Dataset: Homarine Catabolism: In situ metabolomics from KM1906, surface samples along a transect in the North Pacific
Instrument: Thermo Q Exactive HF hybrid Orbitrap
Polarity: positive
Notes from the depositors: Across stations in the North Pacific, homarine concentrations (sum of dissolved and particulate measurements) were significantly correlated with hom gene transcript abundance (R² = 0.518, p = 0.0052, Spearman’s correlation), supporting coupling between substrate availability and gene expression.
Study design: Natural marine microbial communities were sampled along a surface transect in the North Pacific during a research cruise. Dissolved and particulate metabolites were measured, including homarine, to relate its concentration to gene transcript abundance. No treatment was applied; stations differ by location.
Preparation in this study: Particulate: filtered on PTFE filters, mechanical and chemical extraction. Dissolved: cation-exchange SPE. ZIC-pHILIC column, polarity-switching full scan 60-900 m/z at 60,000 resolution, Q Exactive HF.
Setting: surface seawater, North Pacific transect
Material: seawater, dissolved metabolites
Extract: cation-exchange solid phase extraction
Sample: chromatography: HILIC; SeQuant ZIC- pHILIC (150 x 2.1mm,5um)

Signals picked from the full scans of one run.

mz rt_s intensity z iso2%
148.097 104 7.2e4 - -
155.070 104 5.8e4 - -
178.123 104 5.0e4 - -
226.144 104 4.6e4 - -
170.154 104 4.6e4 - -
266.081 104 3.6e4 - -
84.058 104 3.2e4 - -
227.128 104 2.8e4 - -
195.102 104 2.7e4 - -
123.044 104 2.4e4 - -
222.134 104 2.1e4 - -
252.067 105 6.8e4 - -
165.091 105 6.6e4 - -
227.164 105 6.6e4 - -
197.117 105 6.0e4 - -
233.117 105 5.1e4 - -
232.191 105 4.7e4 - -
204.123 105 4.4e4 - -
144.927 105 4.0e4 - -
207.138 105 4.0e4 - -
136.112 105 3.9e4 - -
133.101 105 3.9e4 - -
302.232 105 2.9e4 - -
304.175 105 2.8e4 - -
262.201 105 2.7e4 - -
242.175 105 2.6e4 - -
312.217 105 2.5e4 - -
175.112 105 2.5e4 - -
208.133 105 2.4e4 - -
212.033 105 2.1e4 - -
97.065 106 9.0e4 - -
230.140 106 7.6e4 - -
237.170 106 7.6e4 - -
130.123 106 7.0e4 - -
251.128 106 6.8e4 - -
145.134 106 6.0e4 - -
93.041 106 5.1e4 - -
288.217 106 4.7e4 - -
172.146 106 4.5e4 - -
127.112 106 4.3e4 - -
229.144 106 3.8e4 - -
318.238 106 3.7e4 - -
268.154 106 3.6e4 - -
179.107 106 3.6e4 - -
218.175 106 3.6e4 - -
288.290 106 3.5e4 - -
228.232 106 3.5e4 - -
113.060 106 3.4e4 - -
260.186 106 3.3e4 - -
294.191 106 2.9e4 - -
236.186 106 2.6e4 - -
190.123 106 2.2e4 - -
243.243 106 2.1e4 - -
131.107 107 6.8e4 - -
232.154 107 4.4e4 - -
227.403 107 3.7e4 - -
290.232 107 3.6e4 - -
476.306 107 3.2e4 - -
248.164 107 3.0e4 - -
124.112 107 2.9e4 - -
135.096 108 9.0e4 - -
218.139 108 8.9e4 - -
166.123 108 4.6e4 - -
252.144 108 3.3e4 - -
245.150 108 3.3e4 - -
208.169 108 2.5e4 - -
89.071 109 8.2e4 - -
274.201 109 5.6e4 - -
286.053 109 5.5e4 - -
200.092 109 4.9e4 - -
99.044 109 4.1e4 - -
196.133 109 3.8e4 - -
432.280 110 9.1e4 - -
237.196 110 7.2e4 - -
300.169 110 6.1e4 - -
150.091 110 5.9e4 - -
174.149 110 4.8e4 - -
379.332 110 3.7e4 - -
254.223 110 3.6e4 - -
224.149 110 3.2e4 - -
147.080 110 3.1e4 - -
81.070 110 3.1e4 - -
273.180 110 2.7e4 - -
402.234 110 2.3e4 - -
139.112 111 7.8e4 - -
164.107 111 5.5e4 - -
176.107 111 5.5e4 - -
105.070 111 4.5e4 - -
158.096 111 4.3e4 - -
242.223 111 3.8e4 - -
138.055 111 3.8e4 - -
161.060 111 3.2e4 - -
256.165 111 2.3e4 - -
371.327 111 2.2e4 - -
229.191 111 9.0e4 - -
154.123 111 7.7e4 - -
121.101 111 6.4e4 - -
179.091 111 5.7e4 - -
286.155 111 5.0e4 - -
214.144 111 4.2e4 - -
268.179 111 3.8e4 - -
133.084 111 3.5e4 - -
159.102 111 3.4e4 - -
204.159 111 2.9e4 - -
254.175 111 2.4e4 - -
314.148 111 2.2e4 - -
331.214 111 2.2e4 - -
139.075 112 8.5e4 - -
492.324 112 5.8e4 - -
127.076 112 5.6e4 - -
165.102 112 5.5e4 - -
171.138 112 5.3e4 - -
223.154 112 5.2e4 - -
159.113 112 5.0e4 - -
93.070 112 4.3e4 - -
87.056 112 2.6e4 - -
229.072 112 2.1e4 - -
327.201 113 3.6e4 - -
215.053 113 3.5e4 - -
286.212 113 3.5e4 - -
314.181 113 3.5e4 - -
117.111 113 3.4e4 - -
303.190 113 3.2e4 - -
474.894 113 3.2e4 - -
99.081 113 2.9e4 - -
72.045 113 2.8e4 - -
181.065 113 2.7e4 - -
348.248 114 7.4e4 - -
186.149 114 6.5e4 - -
284.174 114 6.2e4 - -
156.081 114 6.0e4 - -
302.185 114 5.6e4 - -
103.076 114 2.9e4 - -
152.107 115 7.6e4 - -
240.065 115 7.0e4 - -
298.157 115 5.8e4 - -
122.060 115 4.9e4 - -
278.081 115 4.0e4 - -
318.028 115 3.3e4 - -
299.162 115 3.2e4 - -
343.215 115 3.1e4 - -
184.076 115 2.7e4 - -
71.050 115 2.6e4 - -
312.040 115 2.4e4 - -
187.133 115 2.2e4 - -
234.918 115 2.1e4 - -
230.045 115 1.9e4 - -
121.029 116 6.0e4 - -
133.086 116 5.9e4 - -
384.358 116 3.6e4 - -
84.058 116 3.4e4 - -
256.059 116 2.8e4 - -
141.113 117 8.2e4 - -
154.086 117 7.6e4 - -
220.097 117 6.6e4 - -
144.081 117 6.2e4 - -
342.107 117 5.4e4 - -
324.167 117 4.4e4 - -
347.180 117 4.4e4 - -
285.147 117 3.6e4 - -
229.155 117 3.2e4 - -
207.092 117 3.1e4 - -
150.112 117 2.7e4 - -
285.180 117 2.7e4 - -
177.102 117 2.5e4 - -
66.035 117 2.5e4 - -
168.946 117 2.4e4 - -
301.178 117 2.3e4 - -
250.051 117 2.2e4 - -
101.108 117 2.1e4 - -
107.061 117 1.9e4 - -
283.175 118 8.9e4 - -
196.155 118 6.9e4 - -
199.144 118 3.9e4 - -
270.155 118 3.4e4 - -
126.128 118 2.2e4 - -
296.170 118 2.1e4 - -
222.149 118 1.8e4 - -
140.107 119 8.7e4 - -
125.096 119 7.9e4 - -
108.045 119 4.1e4 - -
225.110 119 3.2e4 - -
209.138 119 3.0e4 - -
168.066 119 2.8e4 - -
180.081 119 2.3e4 - -
249.189 119 2.3e4 - -
121.086 120 8.9e4 - -
85.065 120 5.1e4 - -
279.134 120 4.0e4 - -
212.033 120 3.1e4 - -
123.097 120 2.8e4 - -
192.160 121 3.4e4 - -
136.112 121 2.2e4 - -
244.191 122 9.3e4 - -
226.180 122 9.2e4 - -
289.248 122 6.1e4 - -
148.039 122 3.4e4 - -
208.087 122 3.0e4 - -
179.118 122 2.5e4 - -
112.051 122 1.9e4 - -
